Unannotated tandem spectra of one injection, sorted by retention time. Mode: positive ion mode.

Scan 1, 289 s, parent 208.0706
166.9794:100 184.9904:77 194.9749:59 152.0074:28 203.0014:20 131.9743:17 200.9846:17 113.9636:13 148.9684:11 196.9886:10 164.9638:10 90.9481:9 149.0244:8 178.9789:8 150.9841:7 182.9759:7 167.9831:7 164.9828:6 138.9842:6 185.9914:6 161.0125:6 152.9636:6 170.9755:6 192.9796:5 188.0357:5 168.9800:5 176.9743:4 180.9596:4

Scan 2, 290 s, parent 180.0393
166.9816:100 113.9649:81 90.9477:65 131.9724:63 157.9742:58 111.9677:54 139.9637:50 149.0258:49 95.9746:45 175.9861:34 129.9786:30 128.9523:21 168.9804:21 130.9677:19 148.9693:18 149.9688:18 140.9891:17 157.9390:17 161.0148:17 97.1028:15 126.0041:15 134.0197:15 92.0272:14 88.9708:13 132.9574:12 135.0906:12 146.9607:12 154.9956:11

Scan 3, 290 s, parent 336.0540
274.0542:100 149.0247:100 166.9816:97 212.9837:83 290.8773:55 269.0504:52 105.0286:44 184.9926:39 136.9528:38 275.0564:35 194.9717:33 270.0584:32 292.8801:29 288.8857:25 200.9858:23 295.0670:22 251.0407:21 154.9828:21 95.0873:20 221.0346:19 197.0129:19 255.0083:19 165.0016:18 167.0618:18 182.9967:18 91.0541:17 292.0656:17 295.1633:17

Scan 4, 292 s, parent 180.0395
131.9752:100 166.9797:66 157.9751:51 111.9678:34 90.9480:29 129.9796:24 113.9631:24 149.0256:23 150.0085:19 108.9580:18 95.9731:16 152.0056:15 100.9454:14 176.0006:11 163.1320:10 150.9814:10 159.9689:9 164.9629:9 139.9628:8 161.0146:8 113.9837:8 121.9382:7 165.0422:7 170.9736:7 131.0417:7 112.9790:7 94.9555:6 116.0128:6

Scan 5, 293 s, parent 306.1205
149.0239:100 166.9796:82 203.0003:54 212.9856:53 105.0337:47 184.9903:47 194.9735:39 304.3002:34 238.9644:32 269.0487:21 214.9858:17 150.9858:17 222.9677:16 148.9674:14 251.0381:12 178.9793:12 121.0287:11 196.9868:11 256.9723:10 200.9848:10 193.9949:10 150.0275:9 295.0269:9 283.0262:9 204.0030:7 167.9801:7 91.0528:7 164.9824:7

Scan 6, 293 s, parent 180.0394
90.9475:100 131.9752:99 113.9629:81 157.9750:68 166.9792:54 129.9777:46 111.9674:34 92.0250:32 152.0051:28 149.0235:25 146.9621:23 175.9840:22 139.9620:21 107.0682:21 95.9719:20 176.9736:19 108.9585:17 116.9683:16 156.0030:15 138.0000:14 147.0143:14 149.9897:13 162.0113:13 134.9597:13 105.0085:12 120.0201:12 113.9838:12 138.0332:12

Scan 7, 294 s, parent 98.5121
87.0047:100 96.0093:81 86.0060:10 95.0120:10 97.0060:10 95.0338:7 91.9500:4

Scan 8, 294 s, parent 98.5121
96.0095:100 87.0044:83 97.0102:9 95.0119:9 86.0056:9 77.9996:6 90.9478:4 88.0053:4 96.1061:2 82.0473:1 96.0738:1 83.8770:1 87.0272:1

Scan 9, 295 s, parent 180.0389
131.9747:100 166.9801:95 113.9648:66 95.9734:39 129.9794:35 157.9688:35 149.0233:27 152.0092:27 163.1324:25 111.9672:18 152.9873:16 108.9605:14 149.9858:12 140.9866:12 146.9640:11 148.9668:11 138.1024:11 90.9464:11 150.9700:11 167.9751:11 130.9673:10 138.0327:10 111.0400:10 138.9840:10 159.9735:10 128.9507:10 147.9885:10

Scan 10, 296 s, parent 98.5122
96.0092:100 87.0040:76 95.0118:15 86.0067:12 97.0101:11 90.9473:6 88.0070:2 78.0013:1 88.9515:1

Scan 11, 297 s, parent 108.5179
96.0094:100 87.0045:77 86.0051:62 95.0119:32 90.9493:26 97.0125:15 97.9491:11 88.0051:10 100.0139:9 104.0213:7 91.9653:7 99.9459:6 77.9985:4 105.0122:3 99.9293:2

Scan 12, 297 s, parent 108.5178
87.0036:100 96.0081:33 105.0137:19 86.0057:15 99.9520:14 88.9532:13 95.0118:11 77.0015:10 95.0574:5 96.1199:4 105.9390:3

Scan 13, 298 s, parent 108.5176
96.0091:100 86.0070:79 87.0018:69 88.9519:38 104.0166:37 95.0110:31 105.1165:23 96.1329:21 87.1154:20 99.0139:18 87.8672:16 103.9982:15 105.0112:15 98.9485:11

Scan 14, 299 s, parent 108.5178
96.0095:100 87.0042:85 95.0112:62 86.0066:34 97.0105:14 99.9477:10 98.0218:9 101.8784:8 105.0091:8 77.9993:8 99.0152:7 104.0155:6 97.9506:6 106.0150:5 87.1153:4 100.0178:2

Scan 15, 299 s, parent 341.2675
341.2670:100 311.1349:11 189.0049:8 116.9707:8 292.8755:8 118.9780:6 313.1327:6 293.8759:6 140.9849:5 336.1464:5 294.8765:4 271.0990:4 136.9543:4 317.1521:4 312.1413:4 118.9417:4 174.9913:4 302.1452:3 339.2935:3 301.1445:3 265.0588:3 160.9746:3 269.8617:3 318.1427:3 293.1273:3 297.1252:3 177.0041:3 176.9874:3

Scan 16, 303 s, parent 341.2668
341.2684:100 294.8696:10 293.8758:6 292.8741:5 81.0711:4 118.9411:3 271.8633:3 250.8978:3 136.9511:3 147.0110:3 276.8673:3 124.0820:3 165.0681:2 299.0963:2 316.1425:2 185.0277:2 90.9507:2 258.7534:2 298.8125:2 306.8819:2 88.0779:2 295.8875:2 99.9716:2 177.1121:2 157.0893:2 319.1288:2 97.9671:2 186.8649:2

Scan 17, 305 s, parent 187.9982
119.9759:100 118.9694:51 181.9769:47 163.9643:42 121.9720:32 164.9803:22 164.9661:17 120.9740:14 181.9471:14 113.9650:13 114.9704:13 137.9867:13 182.9779:12 141.9896:11 136.9531:11 129.9717:9 145.9502:9 142.9902:8 147.0116:8 158.0431:8 153.9542:8 163.9355:7 128.9556:7 149.0011:7 148.0078:7 107.9643:6 92.9487:6 132.9790:6

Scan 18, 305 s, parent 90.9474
87.0054:100 88.0053:47 90.9489:36 89.0025:31

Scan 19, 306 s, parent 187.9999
119.9752:100 118.9675:50 181.9795:33 121.9698:26 128.9614:21 163.9655:17 145.9512:14 120.9748:12 181.9470:12 164.9937:9 127.9706:8 129.9740:8 164.9653:8 131.9698:8 114.9707:7 143.9792:7 159.9692:7 137.9845:7 136.9576:6 160.9601:6 114.9459:6 149.9549:6 150.9501:6 144.9859:5 160.9888:5 165.9857:5 113.9600:4 117.0553:4

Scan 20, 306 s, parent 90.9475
87.0045:100 88.0045:22 77.9965:11 87.8636:10 89.0014:10 90.9472:10 82.0512:8

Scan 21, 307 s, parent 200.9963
177.9821:100 131.9722:67 146.9628:67 178.9959:66 177.9540:64 114.9742:55 159.9697:55 155.9770:54 176.9767:53 115.9788:48 134.9841:39 156.9817:39 182.9546:33 148.9751:28 132.9586:27 193.0070:27 153.9576:25 152.9849:23 132.9791:23 164.9776:23 135.9448:22 169.9393:21 117.9721:21 198.0194:21 97.9698:20 174.9880:20 141.0001:19 189.0829:19

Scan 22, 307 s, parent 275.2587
166.9803:100 184.9912:72 85.0997:64 138.9841:55 269.0503:48 131.9784:36 85.9474:33 121.0908:33 221.8993:33 243.8344:33 207.0217:32 97.0779:31 122.0565:31 90.9499:30 91.0568:30 134.0979:30 208.2106:30 227.9694:29 237.9900:28 244.2036:28 120.0796:27 146.0828:27 153.9965:26 201.9892:26 208.8806:26 247.1505:26 249.8889:26 253.0368:26

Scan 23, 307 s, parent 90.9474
87.0042:100 88.0048:60 90.9453:17 88.9995:14 79.9961:14 88.0249:6 76.9333:6

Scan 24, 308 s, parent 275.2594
184.9916:100 230.0173:79 186.9356:75 127.1577:68 271.0650:65 251.0351:63 89.0587:60 116.9645:58 250.9997:58 257.0813:58 163.1541:52 171.0926:50 190.1221:50 273.7401:50 183.0344:48 222.9929:48 132.9955:46 168.9933:46 207.0331:46 257.2506:46 135.0788:45 81.0730:44 250.9127:44 271.9183:43 121.0790:42 252.2779:42 253.8912:42 99.1153:40

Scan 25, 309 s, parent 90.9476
87.0040:100 88.0061:26 90.9473:18 74.9398:12 82.9976:8 77.9967:8

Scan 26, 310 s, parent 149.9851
105.9622:100 121.0334:93 134.9764:62 116.9654:50 131.9723:38 107.0883:36 124.9701:34 121.9672:31 140.9511:31 113.9634:29 126.9736:27 117.9627:26 142.9601:24 122.9622:22 85.9418:19 123.9658:17 144.9825:13

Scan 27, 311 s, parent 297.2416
297.2417:100 254.9641:8 141.1272:6 294.8751:4 248.8914:4 282.9089:4 295.2720:4 85.0648:4 249.9815:4 256.9636:4 292.8888:3 218.1491:3 274.9841:3 107.0881:3 205.1434:3 250.0893:3 245.2220:3 276.0728:3 275.0752:3 242.0355:2 138.1150:2 295.1683:2 131.0720:2 195.9844:2 192.9835:2 205.0142:2 249.0780:2 137.1346:2

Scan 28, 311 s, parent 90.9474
87.0043:100 90.9467:41 88.0014:27 84.9468:16 77.9696:14 78.9981:11 89.0039:10 74.9351:8 87.1225:5 87.1052:4

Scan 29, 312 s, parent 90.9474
88.0047:100 87.0046:85 79.0003:49 90.9467:46 89.0019:16 80.0511:10

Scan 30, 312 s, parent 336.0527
290.8792:100 319.3027:31 292.8800:31 334.1612:31 288.8736:29 266.8618:24 83.0878:22 107.0731:22 182.9635:21 246.8453:18 236.0946:17 274.0645:16 133.0870:15 287.8848:15 165.0307:15 254.8605:15 248.8819:14 173.9010:14 204.8826:13 246.8887:13 150.0867:13 208.8669:13 325.0130:13 281.1069:13 178.1346:12 157.1302:12 289.8842:12 296.2243:12

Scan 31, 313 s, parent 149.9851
105.9614:100 121.0331:63 144.9838:57 136.0299:38 130.9560:31 122.0930:30 127.9725:30 121.9636:27 123.9746:27 126.9587:27 85.9455:23 113.9646:23 144.8928:18 111.0439:11

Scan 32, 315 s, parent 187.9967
119.9759:100 118.9681:65 181.9758:27 181.9520:24 121.9727:23 163.9682:22 120.9736:17 145.9537:16 97.9679:10 164.9837:9 137.9875:8 153.9558:8 95.9485:8 131.9733:7 128.9636:7 117.9587:7 182.9588:6 138.9726:6 182.9723:6 154.9717:6 116.9528:6 188.0002:5 128.9832:5 145.9288:5 122.9680:5 141.9870:5 150.9613:5 166.0400:5

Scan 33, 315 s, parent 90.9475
87.0057:100 88.0033:70 90.9449:27 87.0788:17 74.9379:12

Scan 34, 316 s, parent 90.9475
87.0042:100 88.0040:25 90.9466:14 77.9977:7 89.0040:7

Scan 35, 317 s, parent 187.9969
119.9760:100 163.9653:38 118.9683:38 121.9695:23 120.9771:21 181.9772:20 145.9570:18 181.9497:18 129.9718:12 164.9646:9 164.9861:9 182.9779:9 128.9589:9 113.9620:8 146.9650:7 137.9848:7 118.9458:7 89.9413:6 119.9466:6 147.9541:5 154.9723:5 169.9650:5 108.9568:5 134.9593:5 141.9532:5 144.9819:5 166.9198:5 118.0846:4

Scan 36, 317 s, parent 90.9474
87.0046:100 88.0038:55 77.9990:9 74.9352:7 90.9450:6 81.9357:4

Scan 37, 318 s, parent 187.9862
119.9754:100 118.9676:46 181.9781:20 129.9733:18 163.9647:17 145.9522:11 114.9723:10 159.9669:10 118.9894:10 121.9712:10 165.9676:8 134.0029:7 163.9911:7 97.9656:6 120.9744:6 183.9727:6 117.9704:6 141.9822:6 91.9569:5 142.9943:5 146.9609:5 126.0979:4 128.9893:4 134.9734:4 164.9844:4 181.9490:4 118.9413:4 154.9660:4

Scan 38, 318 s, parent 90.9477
87.0059:100 88.0056:47 90.9485:29 86.9421:13 81.9385:11 88.9994:10

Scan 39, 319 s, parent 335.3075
335.3085:100 290.8766:17 105.0715:6 333.2016:6 333.2910:6 289.8763:5 319.2955:5 165.1653:5 333.3244:4 273.8842:4 288.8712:4 97.1069:3 245.2244:3 320.3111:3 160.0456:3 201.8902:3 317.9023:3 149.1315:3 191.1889:3 198.8856:3 292.2087:3 171.1801:3 92.0597:2 95.0470:2 122.0939:2 125.1338:2 228.8264:2 240.9902:2

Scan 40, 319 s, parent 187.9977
119.9746:100 163.9670:47 118.9694:46 181.9776:33 145.9570:25 121.9719:20 144.9850:15 128.9606:13 104.9512:11 131.9684:10 163.0035:8 164.9676:8 120.9754:8 181.9532:7 134.9709:7 159.9703:7 131.8967:7 118.9476:7 141.9600:6 154.9734:6 115.9802:6 108.9619:5 136.9838:5 157.9936:5 75.9550:5 76.9318:5 129.9741:5 182.9838:5

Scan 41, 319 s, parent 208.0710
166.9793:100 184.9930:43 131.9735:34 179.0029:33 152.0067:28 194.9771:25 113.9639:24 198.9794:23 152.9655:23 200.9875:23 198.9997:22 185.9925:19 203.0003:19 111.9704:16 153.1239:15 93.0284:14 148.9659:14 118.9746:12 196.9800:12 189.9985:11 131.0011:11 141.1297:11 97.9674:11 203.1474:11 90.9470:10 122.0789:10 136.9689:10 150.9881:9

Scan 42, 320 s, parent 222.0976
171.0148:100 169.0406:63 159.9696:63 137.0089:53 113.9641:52 155.0187:51 131.9742:47 153.0049:43 157.9736:41 138.0018:39 177.9775:35 141.9629:28 129.9804:28 166.9487:27 184.9598:27 90.9460:25 172.0139:24 126.9963:23 144.0015:22 222.0991:21 147.0105:20 156.9947:20 181.1281:20 83.0871:20 123.9928:20 182.9912:20 202.9644:20 135.9998:19

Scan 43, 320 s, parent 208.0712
166.9771:100 184.9897:84 131.9751:70 194.9751:58 178.9795:33 90.9479:32 105.0337:28 141.0040:27 196.9900:26 148.9734:24 150.9881:24 168.9901:23 149.0551:22 158.8258:21 164.9823:21 160.9876:20 121.9651:20 98.1026:19 121.1627:19 170.9742:19 185.9926:19 115.0585:18 172.0125:18 159.9706:18 198.9594:17 129.0680:17 181.0047:16

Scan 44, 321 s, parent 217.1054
217.1053:100 151.9417:28 131.9718:17 192.9953:15 164.0946:15 136.9519:14 129.9873:14 190.0851:13 190.9929:12 113.0171:12 160.9769:12 115.9601:11 140.9759:11 167.0000:11 205.0170:11 135.9290:11 111.1170:11 148.9758:11 203.1112:11 102.0561:10 134.9721:10 204.0993:10 196.9761:10 207.0231:10 182.9930:10 212.9828:9 102.0926:8 204.0018:8

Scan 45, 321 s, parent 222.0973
171.0138:100 131.9738:64 155.0187:61 113.9641:47 166.9466:37 202.9667:33 169.0391:31 132.9956:23 135.9987:21 137.0096:20 85.1013:20 97.9683:19 153.0033:17 118.9990:14 126.9936:14 211.0881:13 168.0445:13 180.9894:13 134.9922:13 199.0803:12 191.9807:12 157.9716:12 147.0096:12 159.9697:11 181.1243:11 131.0018:10 207.9728:10 210.0919:10

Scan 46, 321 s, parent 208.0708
166.9781:100 184.9913:57 194.9729:35 108.9597:24 188.0367:24 203.0008:23 164.9655:19 182.9881:19 155.9789:16 178.9971:15 192.9742:14 205.0012:14 97.0664:12 90.9452:12 164.9834:11 131.0029:11 146.9823:11 186.0456:11 142.9831:11 168.9830:11 187.0388:11 196.9858:11 199.0519:11 102.9696:10 121.0256:10 144.0810:10 150.9822:10 186.9707:10

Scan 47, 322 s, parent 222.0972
171.0153:100 169.0413:63 155.0194:63 113.9637:52 131.9741:50 153.0033:44 211.0903:31 166.9456:30 184.9573:29 137.0075:26 202.9684:25 208.0877:24 163.1158:24 123.9919:22 143.9967:20 85.1013:19 172.0146:19 90.9482:18 136.0033:17 156.9998:17 160.0370:17 126.9947:15 132.9955:14 75.0250:14 93.0364:14 97.9665:13 121.9960:13 118.9982:12

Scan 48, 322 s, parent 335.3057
335.3057:100 290.8789:8 119.0849:5 244.9599:5 288.8823:4 81.0736:4 171.0154:4 88.9686:4 333.2936:4 254.9647:3 192.9789:3 270.9778:3 203.1360:3 288.2655:3 240.9491:3 83.0849:3 333.2527:3 166.9759:3 207.8869:3 325.6677:3 286.8785:3 311.1519:3 239.0749:2 175.1609:2 234.1905:2 169.0348:2 259.0642:2 276.7918:2

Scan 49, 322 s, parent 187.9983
119.9736:100 118.9669:65 163.9644:24 137.9857:22 164.9668:19 181.9566:14 121.9620:13 122.9761:12 128.9502:12 142.9920:12 182.9860:12 120.9797:11 114.9748:11 153.9563:11 134.9793:10 116.9496:9 123.0925:9 136.9841:9 104.9517:7 135.9707:7 129.9692:7 139.9824:7 121.0741:6 167.9682:6 152.9723:5 133.0759:5 90.9455:5 160.9900:4

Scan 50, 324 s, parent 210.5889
131.0001:100 90.9476:92 171.0154:89 155.0186:84 131.9730:62 113.9621:44 168.9812:41 168.0931:40 150.9540:34 169.0984:34 172.0074:34 96.9339:32 114.9497:32 114.9852:32 200.1123:32 166.9437:32 196.9722:32 202.9698:32 115.9848:30 153.9691:30 109.8527:29 147.0057:29 97.9731:27 132.9950:27 144.0027:26 199.9919:26 134.0034:26 136.0018:26

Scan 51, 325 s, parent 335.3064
335.3062:100 333.3346:14 228.9992:10 288.8789:9 227.2026:8 333.2931:8 85.1011:7 117.0953:7 89.0592:7 93.0727:6 257.0048:6 90.9472:6 152.9684:6 246.8904:6 217.0343:5 232.9956:5 187.1070:5 136.0609:5 194.9749:5 243.8010:5 290.8824:5 297.0386:5 322.9166:5 324.6802:5 207.1925:4 325.1747:4 264.8896:4 270.9861:4

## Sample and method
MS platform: maXis
Sample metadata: run type: blank
Study: AMG 500 09202016
Keywords: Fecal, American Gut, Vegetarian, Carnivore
